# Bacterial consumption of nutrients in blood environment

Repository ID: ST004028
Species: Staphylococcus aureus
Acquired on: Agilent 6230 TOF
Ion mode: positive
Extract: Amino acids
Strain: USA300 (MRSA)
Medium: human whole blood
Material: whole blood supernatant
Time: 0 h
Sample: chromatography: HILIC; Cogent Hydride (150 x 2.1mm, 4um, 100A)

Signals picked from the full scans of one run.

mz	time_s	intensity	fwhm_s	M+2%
658.329	321	3.3e4	7	-
145.097	321	2.8e4	7	-
927.445	321	2.3e4	5	-
74.060	321	2.0e4	5	-
277.113	321	1.8e4	6	-
548.337	321	1.8e4	9	-
642.270	321	1.7e4	7	-
685.386	321	1.6e4	4	-
451.259	321	1.6e4	9	-
624.341	321	1.4e4	68	-
588.324	321	1.3e4	4	-
564.327	321	1.3e4	4	-
660.358	321	1.2e4	4	-
397.217	321	1.2e4	17	-
681.332	322	4.2e4	5	-
308.164	322	4.1e4	4	-
289.051	322	3.9e4	4	-
626.289	322	3.0e4	7	-
694.410	322	3.0e4	4	-
147.079	322	2.9e4	6	-
693.391	322	2.9e4	4	-
782.414	322	2.9e4	4	-
471.228	322	2.5e4	5	-
547.330	322	2.5e4	4	-
453.224	322	2.3e4	11	-
268.133	322	2.3e4	8	-
596.305	322	2.1e4	6	-
282.148	322	2.1e4	6	-
259.157	322	1.9e4	5	-
381.210	322	1.7e4	8	-
756.420	322	1.7e4	5	-
716.396	322	1.5e4	14	-
444.300	322	1.5e4	4	-
437.240	322	1.5e4	5	-
481.256	322	1.4e4	7	-
348.181	322	1.3e4	6	-
627.301	322	1.3e4	5	-
933.447	323	4.6e4	4	-
76.039	323	1.4e4	6	-
250.228	323	1.2e4	4	-
224.124	323	1.1e4	7	-
154.059	324	4.4e4	5	-
199.125	324	3.7e4	5	-
193.171	324	2.8e4	4	-
185.110	324	2.7e4	6	-
70.065	324	2.2e4	8	-
112.086	324	1.7e4	7	-
204.038	325	2.3e4	4	-
524.377	325	2.1e4	26	-
540.320	325	1.5e4	5	-
158.153	325	1.2e4	9	-
175.047	325	1.1e4	10	-
183.099	325	8.8e3	6	-
55.029	326	2.9e4	6	-
134.020	326	2.5e4	9	-
129.103	326	2.0e4	4	-
399.126	326	1.7e4	8	-
285.993	326	1.1e4	7	-
532.393	326	8.7e3	8	-
69.045	326	8.4e3	8	-
482.277	327	1.7e4	5	-
378.197	327	1.6e4	7	-
426.216	327	1.5e4	5	-
337.985	327	1.1e4	9	-
405.973	327	1.1e4	9	-
482.408	327	9.7e3	8	-
353.982	327	8.0e3	7	-
134.118	328	5.0e4	20	-
269.997	328	2.3e4	8	-
80.049	328	1.5e4	5	-
473.960	328	1.1e4	10	-
88.110	328	1.0e4	95	-
202.008	328	8.2e3	9	-
128.108	329	1.6e4	10	-
793.545	329	1.2e4	26	24
545.360	329	8.8e3	11	-
541.945	329	8.3e3	11	-
87.092	330	3.4e4	44	-
181.109	330	1.4e4	11	-
724.544	331	9.1e3	17	-
502.336	333	8.2e3	7	-
138.045	334	2.2e4	9	-
634.878	335	4.7e4	86	-
838.838	335	4.0e4	83	-
267.981	335	3.1e4	90	-
108.079	335	1.8e4	25	-
974.812	336	2.8e4	81	-
1110.785	336	2.0e4	57	-
284.996	336	1.5e4	90	-
540.892	336	8.7e3	94	-
258.036	337	2.1e4	131	-
702.865	338	4.9e4	85	-
770.852	338	4.2e4	83	-
906.825	338	3.4e4	80	-
1042.798	338	2.4e4	80	-
241.021	338	2.4e4	127	-
1178.772	338	1.9e4	49	-
179.095	339	3.2e4	208	-
335.969	339	2.8e4	91	-
76.039	341	8.5e3	22	-
566.325	342	4.9e4	13	-
614.343	342	4.2e4	14	8
682.330	342	1.6e4	14	-
568.339	342	1.6e4	15	-
634.313	342	1.5e4	13	-
101.077	345	9.1e3	42	-
612.327	348	3.1e4	15	-
174.035	351	1.4e4	163	-
227.958	351	1.0e4	96	-
532.355	352	8.5e3	9	-
678.301	353	2.4e4	15	-
352.984	354	1.2e4	92	-
746.290	354	1.2e4	13	-
300.008	355	8.9e3	26	-
722.286	356	2.1e4	15	-
790.275	356	1.1e4	14	-
502.336	356	9.5e3	11	-
654.299	357	4.6e4	14	8
106.109	357	2.3e4	53	-
120.065	357	8.6e3	25	-
496.343	358	3.3e4	15	-
164.031	359	8.8e3	25	-
217.009	363	3.5e4	131	-
458.382	363	8.8e3	69	-
566.325	364	5.1e4	12	-
682.329	364	1.5e4	14	-
634.313	364	1.5e4	13	-
614.342	365	4.1e4	14	8
516.301	365	1.5e4	16	-
750.312	365	9.4e3	21	-
568.339	366	1.9e4	13	-
532.372	367	8.1e3	9	-
194.111	369	1.1e4	39	-
749.298	369	9.7e3	227	-
612.327	370	4.2e4	14	-
129.067	370	1.7e4	24	-
680.315	371	1.4e4	14	-
522.355	371	1.1e4	16	-
363.997	375	8.0e3	17	-
157.099	376	1.3e4	22	-
160.036	377	2.1e4	18	-
746.288	377	1.4e4	13	-
490.290	377	1.4e4	18	-
201.065	377	9.8e3	16	-
678.300	378	3.3e4	12	-
296.012	378	1.3e4	19	-
228.023	378	8.9e3	18	-
70.065	379	8.0e3	29	-
207.209	380	3.5e4	12	-
530.334	380	8.5e3	8	-
60.073	381	4.7e4	49	-
496.344	381	4.7e4	14	-
150.020	381	1.1e4	49	-
723.301	381	9.3e3	16	-
148.098	381	8.2e3	7	-
722.286	382	2.7e4	13	-
534.303	382	8.5e3	17	-
269.997	383	1.4e4	31	-
790.276	383	1.3e4	14	-
540.314	383	9.1e3	17	-
858.260	383	8.6e3	14	-
285.993	383	8.6e3	28	-
131.084	385	1.5e4	29	-
90.055	386	4.4e4	30	-
134.019	386	1.3e4	31	-
504.333	388	1.0e4	4	-
148.096	389	8.4e3	26	-
619.438	390	9.6e3	96	-
575.416	391	1.1e4	94	-
60.068	392	3.8e4	57	-
147.076	392	3.7e4	38	-
191.047	392	3.2e4	46	-
537.398	392	2.5e4	55	-
108.043	392	1.8e4	214	-
462.994	392	9.7e3	25	-
141.088	393	1.0e4	100	-
395.006	393	1.0e4	25	-
559.520	394	1.7e4	91	-
516.247	394	1.6e4	7	-
259.032	394	1.3e4	26	-
429.318	394	1.3e4	199	-
663.458	394	1.2e4	359	-
517.364	394	8.0e3	200	-
327.019	395	1.6e4	26	-
538.398	395	9.3e3	76	-
207.063	396	4.0e4	188	-
531.389	396	1.5e4	96	-
169.081	397	1.2e4	14	-
608.880	397	9.1e3	96	-
530.981	397	8.9e3	26	-
444.339	397	8.4e3	140	-
399.311	398	3.1e4	217	-
487.363	398	1.9e4	105	-
355.284	398	1.7e4	200	-
169.086	398	1.4e4	61	-
154.060	398	1.2e4	24	-
473.344	398	8.8e3	218	-
385.295	399	1.1e4	225	-
498.223	400	1.6e4	17	-
215.131	400	8.5e3	48	-
443.338	401	2.8e4	216	-
261.136	401	1.1e4	217	-
111.044	402	1.2e4	214	-
457.351	402	8.8e3	141	-
132.075	403	3.5e4	30	-
770.485	403	2.7e4	18	-
430.244	403	1.4e4	47	-
532.218	403	8.8e3	14	-
490.291	405	1.2e4	13	-
110.059	406	1.1e4	217	-
305.164	406	9.5e3	140	-
205.131	409	8.8e3	53	-
217.108	410	1.4e4	183	-
83.060	411	1.9e4	99	-
152.023	412	1.2e4	40	-
504.343	412	1.1e4	18	-
90.091	415	2.2e4	115	-
76.039	415	1.8e4	21	-
990.787	415	8.4e3	51	-
295.214	417	8.6e3	139	-
854.813	418	1.3e4	53	-
922.799	420	9.5e3	48	-
459.315	420	8.0e3	6	-
786.826	422	1.2e4	51	-
582.866	423	1.7e4	79	-
650.852	423	1.4e4	76	-
498.227	424	1.1e4	15	-
837.468	425	2.6e4	15	15
785.460	428	8.6e3	16	-
160.036	429	2.1e4	14	-
718.839	429	1.4e4	52	-
296.012	429	1.1e4	14	-
157.099	430	2.1e4	15	-
201.069	430	1.2e4	15	-
174.115	430	8.9e3	17	-
514.879	431	2.2e4	88	-
176.015	432	7.9e3	13	-
378.905	433	3.3e4	106	-
70.066	433	1.4e4	18	-
702.865	434	1.2e4	24	-
133.062	434	8.7e3	11	-
802.800	442	9.1e3	88	-
129.067	444	3.0e4	19	-
458.384	444	8.1e3	156	-
310.918	446	3.9e4	118	-
446.892	446	2.8e4	99	-
870.787	446	8.8e3	80	-
397.226	447	8.3e3	143	-
734.813	449	9.9e3	103	-
327.019	456	1.0e4	17	-
169.077	458	1.2e4	6	-
207.017	459	1.4e4	16	-
259.032	460	1.0e4	17	-
342.993	460	8.0e3	18	-
358.986	464	9.0e3	202	-
490.226	464	7.9e3	20	-
666.826	469	1.0e4	103	-
173.075	471	3.8e4	24	-
598.840	471	1.2e4	111	-
265.177	471	9.0e3	54	-
750.786	471	8.0e3	104	-
215.968	474	1.6e4	127	-
60.079	475	3.8e4	50	-
517.253	475	1.0e4	159	-
176.015	476	2.8e4	19	-
462.867	476	1.9e4	116	-
182.135	476	8.2e3	17	-
140.032	478	2.2e4	65	-
119.108	480	2.8e4	34	-
668.367	485	1.1e4	380	-
98.058	487	1.7e4	50	-
530.853	487	1.6e4	112	-
208.061	488	1.8e4	20	-
258.159	489	1.7e4	11	-
159.043	489	8.3e3	24	-
198.114	490	4.5e4	20	-
193.158	490	2.2e4	18	-
247.242	490	1.9e4	21	-
224.034	490	1.1e4	19	-
83.057	490	8.7e3	46	-
119.103	491	3.7e4	19	-
114.034	491	1.3e4	49	-
176.144	491	8.3e3	40	-
191.177	492	1.0e4	23	-
112.054	493	8.2e3	26	-
232.984	493	8.0e3	124	-
173.077	494	3.7e4	48	-
182.124	495	1.0e4	5	-
58.067	495	8.7e3	42	-
205.131	496	1.0e4	31	-
394.880	502	2.2e4	109	-
881.359	503	8.0e3	128	-
169.088	506	1.1e4	77	-
265.172	506	8.0e3	13	-
614.814	507	8.6e3	93	-
473.110	508	1.7e4	196	-
277.115	508	8.5e3	36	-
415.049	509	2.8e4	227	-
164.093	509	2.6e4	76	-
767.159	509	8.9e3	266	-
497.260	510	9.4e3	97	-
142.115	510	8.1e3	51	-
147.116	511	1.1e4	46	-
152.070	512	2.8e4	213	-
271.186	512	2.5e4	56	-
258.904	513	3.6e4	98	-
417.046	514	1.8e4	111	-
485.265	514	1.2e4	212	-
553.373	515	4.7e4	37	20
326.892	515	2.4e4	104	-
447.145	515	2.0e4	72	-
422.308	516	1.1e4	44	-
310.206	516	9.1e3	215	-
576.498	516	8.5e3	43	-
478.841	517	1.2e4	82	-
125.061	517	1.1e4	214	-
546.828	518	1.0e4	81	-
217.014	518	9.3e3	12	-
166.093	518	9.0e3	24	-
278.215	519	1.4e4	218	-
116.110	519	1.2e4	64	-
147.110	519	9.8e3	10	-
158.156	519	9.8e3	41	-
230.163	519	9.6e3	20	-
189.056	520	3.9e4	51	-
108.950	520	1.5e4	108	-
182.062	520	1.4e4	17	-
182.141	520	8.7e3	7	-
485.273	521	8.0e3	15	-
166.092	522	8.7e3	9	-
217.112	524	1.1e4	12	-
149.979	524	1.0e4	165	-
124.073	525	2.5e4	212	-
354.231	525	1.4e4	219	-
429.311	525	1.0e4	36	-
182.132	525	9.3e3	6	-
176.113	527	2.3e4	6	-
197.120	528	2.3e4	220	-
62.062	529	2.3e4	28	-
176.015	530	3.1e4	16	-
825.220	530	9.0e3	255	-
391.215	531	1.5e4	20	-
674.379	531	8.5e3	58	-
116.115	532	1.2e4	26	-
355.283	532	9.8e3	13	-
198.115	533	4.5e4	14	-
69.046	533	1.2e4	29	-
83.059	533	9.7e3	42	-
218.155	533	8.9e3	18	-
208.062	534	1.7e4	10	-
224.035	534	1.5e4	13	-
112.055	534	1.2e4	16	-
188.205	535	1.5e4	63	-
235.166	535	9.2e3	8	-
147.107	535	9.0e3	8	-
247.243	536	5.0e4	13	-
88.078	536	2.6e4	55	-
345.231	536	2.6e4	20	-
178.137	536	2.1e4	26	-
133.136	536	9.8e3	51	-
102.091	537	3.4e4	48	-
178.140	537	2.1e4	16	-
75.046	537	1.4e4	38	-
475.332	538	2.8e4	13	-
262.185	538	2.6e4	402	-
144.985	538	1.7e4	81	-
464.339	538	9.5e3	16	-
927.661	539	5.0e4	13	19
294.211	539	3.7e4	221	-
517.313	539	1.9e4	16	-
72.082	539	1.1e4	162	-
769.156	539	8.3e3	265	-
562.803	540	8.6e3	69	-
84.083	541	2.1e4	59	-
410.854	541	1.3e4	71	-
484.314	542	3.3e4	14	-
547.368	542	1.2e4	236	-
559.295	542	1.1e4	15	-
525.302	543	3.3e4	16	-
410.858	543	1.4e4	75	-
108.954	543	1.3e4	75	-
494.818	544	1.2e4	72	-
823.220	544	9.9e3	257	-
591.394	544	9.8e3	239	-
192.919	545	1.0e4	55	-
635.417	545	8.7e3	233	-
342.871	546	2.1e4	66	-
426.831	547	1.5e4	59	-
409.200	547	1.0e4	36	-
149.984	547	8.4e3	10	-
230.171	548	1.3e4	18	-
578.778	548	9.1e3	61	-
290.858	549	1.9e4	10	-
267.120	549	1.3e4	22	-
510.792	550	1.2e4	54	-
276.882	550	9.7e3	57	-
594.752	550	8.1e3	51	-
459.318	551	2.0e4	155	-
116.124	551	1.3e4	17	-
163.959	551	1.2e4	58	-
